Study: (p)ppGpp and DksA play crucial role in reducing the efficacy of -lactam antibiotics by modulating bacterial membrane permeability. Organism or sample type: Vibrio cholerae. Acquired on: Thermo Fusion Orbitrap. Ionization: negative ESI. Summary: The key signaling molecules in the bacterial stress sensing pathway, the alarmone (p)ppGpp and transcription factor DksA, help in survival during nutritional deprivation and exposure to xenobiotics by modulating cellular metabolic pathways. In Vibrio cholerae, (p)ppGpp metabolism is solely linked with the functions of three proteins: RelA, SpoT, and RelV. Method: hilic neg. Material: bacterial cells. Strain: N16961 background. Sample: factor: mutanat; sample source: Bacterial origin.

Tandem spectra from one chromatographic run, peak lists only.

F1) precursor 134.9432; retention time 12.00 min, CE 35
59.0133;100
99.9256;61

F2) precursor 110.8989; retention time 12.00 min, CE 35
61.8763;96
62.1463;100
63.9865;95
66.1057;90
76.3152;97
78.7647;93
93.2117;99

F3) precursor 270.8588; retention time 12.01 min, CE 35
60.7468;51
76.9222;53
83.4485;52
92.4953;50
101.5186;59
113.2794;47
132.9462;62
155.3170;47
173.5541;100
223.2601;55

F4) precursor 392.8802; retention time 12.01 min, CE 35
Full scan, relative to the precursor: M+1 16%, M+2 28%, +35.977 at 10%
54.0558;21
59.0135;100
128.9658;24
156.9483;21
156.9904;36
168.8616;22
185.8192;26
194.0037;28
214.1966;21
215.9059;24

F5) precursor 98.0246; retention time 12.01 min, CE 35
54.1483;81
58.6283;99
60.9926;85
61.9959;100
69.1766;93
74.4683;83

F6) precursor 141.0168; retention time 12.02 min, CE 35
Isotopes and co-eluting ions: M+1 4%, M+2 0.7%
59.0135;100
78.9183;2

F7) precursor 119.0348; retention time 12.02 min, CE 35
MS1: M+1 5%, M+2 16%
59.0135;100

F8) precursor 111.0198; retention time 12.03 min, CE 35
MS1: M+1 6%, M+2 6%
57.9452;32
87.0042;38
87.9749;29
111.0193;100

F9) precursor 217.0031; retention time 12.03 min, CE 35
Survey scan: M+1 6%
58.9218;6
59.0135;100
145.1197;6
174.9921;25
217.0028;7

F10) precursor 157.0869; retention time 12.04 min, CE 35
59.0135;100

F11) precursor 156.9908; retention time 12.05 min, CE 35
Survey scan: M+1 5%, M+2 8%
59.0135;100

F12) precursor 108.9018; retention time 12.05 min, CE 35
51.6451;76
59.3549;72
65.6362;78
67.0297;100
67.4923;76
68.9084;80
75.6488;73
78.9616;71
80.4057;80

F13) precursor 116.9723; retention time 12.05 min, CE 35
55.9579;49
59.0134;100
73.0291;75
82.9183;51

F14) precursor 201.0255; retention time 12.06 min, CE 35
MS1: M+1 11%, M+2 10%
55.8265;13
59.0135;100
66.8155;12
67.6183;16
72.2254;15
92.4529;16
93.2402;13
95.2201;14
173.5545;46
185.4793;15

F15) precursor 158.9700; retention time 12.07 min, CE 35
59.0135;100
60.0167;3
61.0178;4
86.8820;2

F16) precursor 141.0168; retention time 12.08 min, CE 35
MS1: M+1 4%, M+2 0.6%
59.0135;100

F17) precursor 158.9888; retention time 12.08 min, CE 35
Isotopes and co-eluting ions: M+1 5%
59.0135;100
60.0168;2
60.9925;2
61.0176;6
143.9162;2

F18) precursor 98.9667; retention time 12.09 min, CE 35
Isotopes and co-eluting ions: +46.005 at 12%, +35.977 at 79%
52.6626;27
59.0133;45
60.9926;100
61.5319;24
69.3780;24
71.2768;25
74.1202;25
78.2265;24
79.6525;28

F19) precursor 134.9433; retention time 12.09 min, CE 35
59.0134;100
61.9189;28
93.9434;30
112.0620;29

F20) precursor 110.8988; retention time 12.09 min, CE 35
61.0802;100
68.4904;98
71.6015;78
93.4551;89
94.8383;93

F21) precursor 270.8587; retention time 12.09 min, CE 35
59.0134;100
109.0999;78
132.9462;66
139.9021;65
261.1001;60

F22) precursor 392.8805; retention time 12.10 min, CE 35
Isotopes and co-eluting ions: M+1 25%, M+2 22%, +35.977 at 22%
59.0134;100
62.0182;21
74.9349;20
156.9900;48
177.8979;25
188.8914;24
292.2126;24
292.9948;23
330.8209;22
381.8979;24

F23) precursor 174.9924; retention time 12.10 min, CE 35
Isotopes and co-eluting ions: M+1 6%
54.9931;17
59.0135;100
123.9099;19
144.0324;19

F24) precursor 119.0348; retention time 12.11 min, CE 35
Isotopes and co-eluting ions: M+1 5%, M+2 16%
59.0135;100

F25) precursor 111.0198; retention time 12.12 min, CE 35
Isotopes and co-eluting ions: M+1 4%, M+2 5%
55.5948;43
111.0195;100

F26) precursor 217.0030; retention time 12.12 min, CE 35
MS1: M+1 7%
59.0135;100
110.8493;6
174.9919;25
188.9439;6
217.0026;8

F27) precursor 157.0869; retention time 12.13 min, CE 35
59.0135;100

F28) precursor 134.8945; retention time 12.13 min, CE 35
59.0135;96
66.9035;54
120.0575;44
134.8942;100

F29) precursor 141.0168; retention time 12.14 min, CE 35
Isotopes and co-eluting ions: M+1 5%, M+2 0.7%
59.0135;100
78.9184;1

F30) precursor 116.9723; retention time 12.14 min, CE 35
59.0135;100
73.0290;74
99.9253;64

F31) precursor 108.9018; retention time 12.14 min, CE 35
51.0677;89
53.1325;100
53.1442;94
63.1867;78
63.5286;85
72.7163;92
88.5781;84
93.4671;89

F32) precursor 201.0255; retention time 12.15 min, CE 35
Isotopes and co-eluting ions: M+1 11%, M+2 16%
59.0135;100
81.9090;14
88.8717;13
150.1354;13

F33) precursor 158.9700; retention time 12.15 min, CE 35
55.7134;1
59.0135;100
60.9927;2
61.0175;5
71.2747;2
83.1666;2
111.3970;2

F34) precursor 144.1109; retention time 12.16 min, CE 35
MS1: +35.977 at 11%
53.1863;62
61.9879;100
76.7130;61
99.8355;58
129.5251;60
132.7859;62

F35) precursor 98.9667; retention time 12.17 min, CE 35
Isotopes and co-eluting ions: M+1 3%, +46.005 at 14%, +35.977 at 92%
50.6761;20
53.5218;22
53.9941;25
57.7627;23
59.0134;48
60.9926;100
62.7032;22
95.2814;22

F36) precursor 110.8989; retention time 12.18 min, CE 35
55.5026;100
60.5018;83
72.8856;87
98.7872;95

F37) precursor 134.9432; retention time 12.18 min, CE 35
55.9425;37
56.0591;40
59.0135;100
66.0236;41
76.0224;36
85.0500;36
94.9587;34
99.9252;59

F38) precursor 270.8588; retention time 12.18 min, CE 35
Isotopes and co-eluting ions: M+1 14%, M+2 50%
59.0134;100
129.9350;71
132.9457;79
183.0395;67
184.9224;63
198.1861;60
221.8865;61

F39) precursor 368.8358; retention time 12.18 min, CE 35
59.0134;91
74.9169;83
74.9963;78
132.9458;100
142.0390;77
197.9983;79
202.1350;88
252.2519;81
292.2492;94
356.9018;75

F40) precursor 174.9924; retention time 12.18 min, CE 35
57.9430;23
58.9739;27
59.0134;100
66.0804;23
93.9113;28
137.9970;24

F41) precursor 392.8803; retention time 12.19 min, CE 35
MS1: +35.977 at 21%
59.0135;100
74.0076;18
156.9908;37
222.2073;23
231.7436;24

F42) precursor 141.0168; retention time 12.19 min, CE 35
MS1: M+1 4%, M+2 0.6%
59.0135;100
77.0636;1
78.9183;2

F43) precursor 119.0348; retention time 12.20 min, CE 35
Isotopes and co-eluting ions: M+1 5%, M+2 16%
59.0135;100

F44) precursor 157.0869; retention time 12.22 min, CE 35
59.0135;100

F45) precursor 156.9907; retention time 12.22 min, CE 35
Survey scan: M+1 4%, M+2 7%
59.0135;100

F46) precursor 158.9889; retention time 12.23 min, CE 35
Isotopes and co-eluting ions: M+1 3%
59.0135;100
60.0168;4
60.9927;2
61.0176;4
130.9299;1

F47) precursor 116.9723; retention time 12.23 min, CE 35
51.0436;26
59.0134;100
64.0795;26
75.0083;44
75.8802;29
86.9820;27
99.9252;42

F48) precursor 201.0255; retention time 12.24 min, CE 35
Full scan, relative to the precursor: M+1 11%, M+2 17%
59.0135;100
62.9426;11
67.8926;11
77.9058;12
78.1095;12
100.9365;11
104.1209;12
133.1140;12

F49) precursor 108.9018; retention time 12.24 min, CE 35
54.0853;100
62.3323;100
62.5511;92
63.7221;97
76.5664;91
88.2869;100

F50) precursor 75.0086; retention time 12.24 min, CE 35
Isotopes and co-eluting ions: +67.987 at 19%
65.1452;57
75.0082;100

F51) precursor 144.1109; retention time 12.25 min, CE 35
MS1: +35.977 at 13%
61.9880;100
63.9047;42
89.9599;50
144.1109;54

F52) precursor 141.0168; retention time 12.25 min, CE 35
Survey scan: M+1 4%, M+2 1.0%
59.0135;100

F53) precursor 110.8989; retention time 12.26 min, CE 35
54.1533;94
62.7404;100
62.7987;84
65.3840;94
66.4485;85
92.7327;100
96.9963;82

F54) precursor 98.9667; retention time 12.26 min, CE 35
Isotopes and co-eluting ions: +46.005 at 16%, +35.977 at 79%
53.9108;17
59.0134;29
60.9928;100
75.9119;17
87.1102;15

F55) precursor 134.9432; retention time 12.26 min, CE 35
59.0134;100
82.9897;50
92.0250;50
95.9088;52
99.9251;58
121.9548;49

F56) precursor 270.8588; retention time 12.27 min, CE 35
51.2322;74
57.9440;87
60.3991;74
71.1088;74
81.1751;84
106.2585;81
168.9079;87
176.0370;100
230.3597;82

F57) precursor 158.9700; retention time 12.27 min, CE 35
59.0135;100
60.0168;4
60.9926;2
61.0175;4
85.8730;2

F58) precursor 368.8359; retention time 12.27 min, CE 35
59.0135;72
90.9635;73
132.9456;100
248.0954;70
251.1761;68
330.9716;72
356.1754;70
358.3839;78

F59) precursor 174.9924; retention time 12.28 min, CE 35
59.0136;100
88.0931;21
132.9812;23
158.8682;21

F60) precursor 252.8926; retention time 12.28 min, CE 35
59.0134;54
60.4601;68
63.2306;52
65.4516;55
101.6880;44
109.3844;44
135.5617;46
173.5559;100
176.4032;54
212.1153;45
